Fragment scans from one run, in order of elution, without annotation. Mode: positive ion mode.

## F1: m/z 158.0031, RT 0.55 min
(78.997 898), (97.008 3740), (106.992 4533), (125.003 9999)

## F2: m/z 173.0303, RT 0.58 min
(99.003 888), (122.019 5283), (132.004 1798), (150.014 9999)

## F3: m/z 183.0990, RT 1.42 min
(84.056 464), (90.948 535), (113.964 5297), (131.974 2656), (141.959 1139), (151.073 9999), (159.969 1545)

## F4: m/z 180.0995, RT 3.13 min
(97.991 1765), (116.002 2055), (126.918 182), (134.013 449), (152.106 594), (158.814 200), (174.985 785), (180.100 9999)

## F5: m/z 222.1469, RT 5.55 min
(90.976 307), (91.904 240), (119.049 1216), (149.023 475), (150.108 211), (157.973 641), (160.163 209), (163.039 541), (163.075 637), (167.980 231), (178.123 1077), (204.055 204), (222.146 9999)

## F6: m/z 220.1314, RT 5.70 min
(90.976 1501), (118.086 802), (151.103 625), (161.060 1055), (220.130 9999)

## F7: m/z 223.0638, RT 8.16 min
(89.060 388), (112.967 517), (136.015 408), (140.962 562), (158.971 529), (164.081 572), (176.980 1810), (179.126 477), (194.991 461), (199.996 2012), (207.032 1283), (209.011 532), (223.064 9999)

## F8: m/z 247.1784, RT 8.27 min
(124.087 4653), (247.178 9999)

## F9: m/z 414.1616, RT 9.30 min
(87.977 433), (194.115 1664), (220.131 2147), (234.146 7826), (297.242 462), (316.225 585), (332.220 1401), (334.235 9999), (414.162 1357)

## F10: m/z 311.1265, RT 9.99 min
(95.085 332), (105.033 1066), (142.939 7616), (293.210 429), (311.126 9999)

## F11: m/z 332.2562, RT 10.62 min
(91.054 9999), (119.085 442), (240.268 6185), (332.256 1013)

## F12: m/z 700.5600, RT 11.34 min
(193.131 138), (266.172 125), (419.288 2744), (457.377 1935), (513.438 220), (700.560 9999)

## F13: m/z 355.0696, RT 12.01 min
(91.058 9999), (268.980 1280), (285.011 8061), (303.020 1631), (355.070 6343)

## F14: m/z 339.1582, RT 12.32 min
(142.939 7631), (190.829 320), (298.311 1539), (339.155 9999)

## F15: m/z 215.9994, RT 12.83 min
(87.977 9999), (173.989 6791)

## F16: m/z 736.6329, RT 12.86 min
(455.361 2171), (457.376 2068), (736.632 9999)

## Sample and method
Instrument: Q Exactive
Study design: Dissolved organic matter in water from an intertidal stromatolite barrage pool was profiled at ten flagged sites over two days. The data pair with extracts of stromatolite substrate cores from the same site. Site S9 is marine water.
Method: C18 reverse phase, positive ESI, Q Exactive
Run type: blank
Study: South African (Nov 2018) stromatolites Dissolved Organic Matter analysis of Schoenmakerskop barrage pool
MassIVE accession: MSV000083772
